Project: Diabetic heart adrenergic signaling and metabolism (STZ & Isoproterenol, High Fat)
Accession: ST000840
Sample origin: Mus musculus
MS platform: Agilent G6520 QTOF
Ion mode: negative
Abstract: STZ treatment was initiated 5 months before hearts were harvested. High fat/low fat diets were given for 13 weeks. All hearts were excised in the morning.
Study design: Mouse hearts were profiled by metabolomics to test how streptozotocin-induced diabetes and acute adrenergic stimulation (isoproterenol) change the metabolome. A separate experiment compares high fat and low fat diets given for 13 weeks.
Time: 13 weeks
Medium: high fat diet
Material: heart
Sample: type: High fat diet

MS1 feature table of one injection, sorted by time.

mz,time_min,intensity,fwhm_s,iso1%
228.072,4.94,9.5e2,11,-
452.124,4.94,9.0e2,54,-
145.994,4.96,2.5e3,63,-
333.268,4.96,1.3e3,9,-
683.569,4.96,8.8e2,54,-
337.225,4.97,1.1e3,45,-
185.146,4.99,2.1e3,17,-
203.987,4.99,9.4e2,28,-
646.586,4.99,9.3e2,12,46
353.330,5.01,3.5e3,30,-
125.013,5.01,2.2e3,38,-
267.219,5.01,1.1e3,13,-
940.568,5.01,1.1e3,26,-
937.979,5.01,9.9e2,100,-
245.970,5.01,8.5e2,17,-
535.474,5.02,1.0e3,60,-
991.922,5.02,9.2e2,44,-
570.448,5.04,3.6e3,39,43
237.141,5.04,1.4e3,18,-
995.558,5.04,1.2e3,43,-
236.096,5.06,1.8e3,17,-
899.473,5.06,1.1e3,29,-
150.035,5.07,1.5e3,38,-
220.137,5.07,1.4e3,18,-
311.211,5.09,3.5e3,25,20
1051.035,5.09,1.9e3,67,-
799.524,5.11,1.1e3,16,-
333.263,5.11,8.5e2,9,-
898.471,5.12,2.0e3,44,-
216.159,5.12,1.5e3,18,-
869.526,5.12,1.0e3,15,41
361.227,5.14,1.3e3,16,-
474.174,5.14,1.3e3,22,-
301.078,5.14,1.2e3,10,-
900.468,5.16,1.6e3,54,49
241.082,5.17,1.6e3,69,-
841.946,5.17,1.4e3,10,-
301.082,5.19,1.0e3,43,-
1088.644,5.19,1.0e3,43,73
473.166,5.21,2.3e3,52,-
436.146,5.21,2.1e3,10,-
993.555,5.21,1.8e3,49,63
268.214,5.24,8.9e2,7,-
751.442,5.26,9.4e2,15,-
962.615,5.27,1.7e3,68,-
777.521,5.29,8.8e2,14,-
365.218,5.31,1.3e3,16,-
180.052,5.31,1.3e3,21,-
183.131,5.31,8.6e2,21,-
627.479,5.32,1.6e3,26,-
149.040,5.32,1.3e3,46,-
193.116,5.32,9.7e2,25,-
455.110,5.32,8.4e2,37,-
341.068,5.34,1.8e3,12,-
421.210,5.34,1.7e3,41,-
658.558,5.34,1.1e3,8,55
806.523,5.34,9.3e2,10,-
337.299,5.36,8.5e2,26,-
628.486,5.37,9.5e2,22,-
832.603,5.39,1.9e3,39,50
436.144,5.39,1.8e3,12,-
478.069,5.41,1.8e3,41,-
88.121,5.41,1.3e3,15,-
270.070,5.41,1.2e3,9,-
185.110,5.41,9.2e2,18,-
169.116,5.42,2.6e3,24,16
501.229,5.42,2.2e3,20,32
393.361,5.42,1.9e3,37,-
130.158,5.42,1.0e3,17,-
380.079,5.42,8.7e2,55,-
573.137,5.44,1.8e3,8,-
465.141,5.44,9.5e2,7,-
310.118,5.44,9.5e2,15,-
710.167,5.45,1.2e3,24,-
646.594,5.45,9.9e2,64,-
251.192,5.45,9.5e2,25,-
421.114,5.47,3.3e3,36,-
620.580,5.47,1.5e3,135,-
180.050,5.47,1.3e3,23,-
961.611,5.49,2.6e3,87,-
343.112,5.49,1.0e3,16,-
225.175,5.49,1.0e3,10,-
638.233,5.50,1.5e3,32,46
287.153,5.52,1.0e3,12,-
211.124,5.54,1.4e3,28,-
211.995,5.54,1.2e3,12,-
108.015,5.55,4.3e3,39,10
1108.578,5.55,1.8e3,13,-
254.210,5.57,1.1e3,31,-
543.124,5.59,2.8e3,34,-
1130.563,5.59,2.2e3,43,-
1099.628,5.59,9.3e2,38,38
80.021,5.59,8.7e2,17,-
239.068,5.60,2.6e3,52,-
315.242,5.60,2.5e3,28,-
145.999,5.60,1.3e3,9,-
115.059,5.60,1.0e3,18,-
243.186,5.60,1.0e3,39,-
115.056,5.62,1.2e3,31,-
719.223,5.64,1.0e3,28,-
270.071,5.64,9.2e2,15,-
1075.616,5.65,1.5e3,37,-
306.040,5.65,1.3e3,38,-
271.090,5.65,1.1e3,18,-
542.130,5.65,8.7e2,32,-
304.042,5.67,3.2e3,43,-
173.110,5.67,2.4e3,22,-
340.994,5.67,1.9e3,47,-
465.149,5.67,1.4e3,14,-
573.097,5.69,1.9e3,17,27
180.042,5.69,1.5e3,8,-
1131.567,5.69,1.3e3,45,89
292.160,5.69,1.1e3,20,-
146.003,5.69,9.3e2,5,-
313.227,5.70,2.1e3,24,28
1098.622,5.70,1.2e3,37,66
167.099,5.70,8.5e2,20,-
1108.584,5.72,2.5e3,39,70
177.034,5.74,1.4e3,47,-
739.516,5.74,8.9e2,97,-
737.513,5.75,2.1e3,107,-
696.237,5.75,1.9e3,27,-
465.142,5.75,1.3e3,6,-
544.125,5.75,9.8e2,11,-
558.122,5.77,2.4e3,36,-
609.172,5.77,2.2e3,39,-
718.221,5.79,2.3e3,25,-
326.024,5.79,2.1e3,46,-
271.091,5.79,1.5e3,85,-
752.441,5.79,1.2e3,40,-
430.170,5.79,1.0e3,23,-
615.076,5.80,1.7e3,32,-
720.447,5.80,1.5e3,44,-
581.214,5.80,1.2e3,34,-
292.159,5.80,9.8e2,30,-
429.360,5.80,9.2e2,27,-
800.519,5.80,8.6e2,48,-
115.055,5.80,8.5e2,11,-
857.338,5.82,1.1e3,25,45
199.161,5.82,9.4e2,6,-
464.140,5.84,4.0e3,31,-
759.490,5.84,1.4e3,39,-
327.018,5.85,4.6e3,46,19
486.122,5.85,4.1e3,32,25
837.523,5.85,3.0e3,50,-
342.994,5.85,9.7e2,13,-
776.175,5.85,8.5e2,22,-
289.046,5.87,3.8e3,26,-
804.527,5.87,3.7e3,51,54
822.520,5.87,3.0e3,39,-
647.224,5.87,1.0e3,25,-
239.150,5.87,8.8e2,20,-
625.242,5.89,9.9e2,27,-
466.139,5.90,1.8e3,36,-
161.038,5.90,1.6e3,78,-
222.086,5.90,1.1e3,19,-
442.111,5.90,9.2e2,15,-
883.505,5.90,8.9e2,22,-
761.553,5.92,3.1e3,84,50
810.485,5.92,1.2e3,33,-
719.444,5.94,2.9e3,52,-
749.483,5.94,1.5e3,8,-
157.007,5.94,1.3e3,31,-
834.507,5.94,1.3e3,53,61
180.052,5.95,1.5e3,20,-
751.438,5.97,2.4e3,50,-
465.146,5.97,1.6e3,64,-
823.527,5.97,1.2e3,42,-
421.215,5.97,1.1e3,19,-
382.979,5.97,1.0e3,43,-
849.558,5.97,9.4e2,18,-
1048.606,5.97,8.9e2,31,68
220.110,6.00,3.8e3,67,-
892.557,6.00,3.3e3,61,-
906.560,6.00,1.3e3,34,-
101.020,6.00,1.3e3,41,-
616.451,6.04,1.0e3,80,-
165.084,6.05,3.0e3,23,-
760.478,6.05,1.9e3,41,-
777.482,6.05,1.0e3,15,-
822.530,6.07,2.4e3,12,-
780.523,6.07,1.2e3,15,-
582.491,6.08,1.3e3,47,-
380.078,6.08,1.0e3,52,-
59.011,6.10,4.1e3,76,-
217.020,6.10,1.1e3,10,-
738.515,6.10,1.1e3,89,-
558.448,6.12,2.1e3,50,-
147.078,6.12,1.4e3,67,-
196.066,6.13,4.0e3,53,-
277.208,6.13,1.5e3,13,-
900.486,6.13,1.2e3,88,68
680.598,6.15,1.5e3,136,-
243.186,6.15,9.1e2,20,-
198.064,6.17,1.5e3,49,-
309.269,6.17,1.4e3,8,-
155.100,6.17,1.0e3,32,-
160.092,6.17,9.5e2,42,-
862.520,6.17,9.0e2,58,68
254.067,6.18,1.0e3,37,-
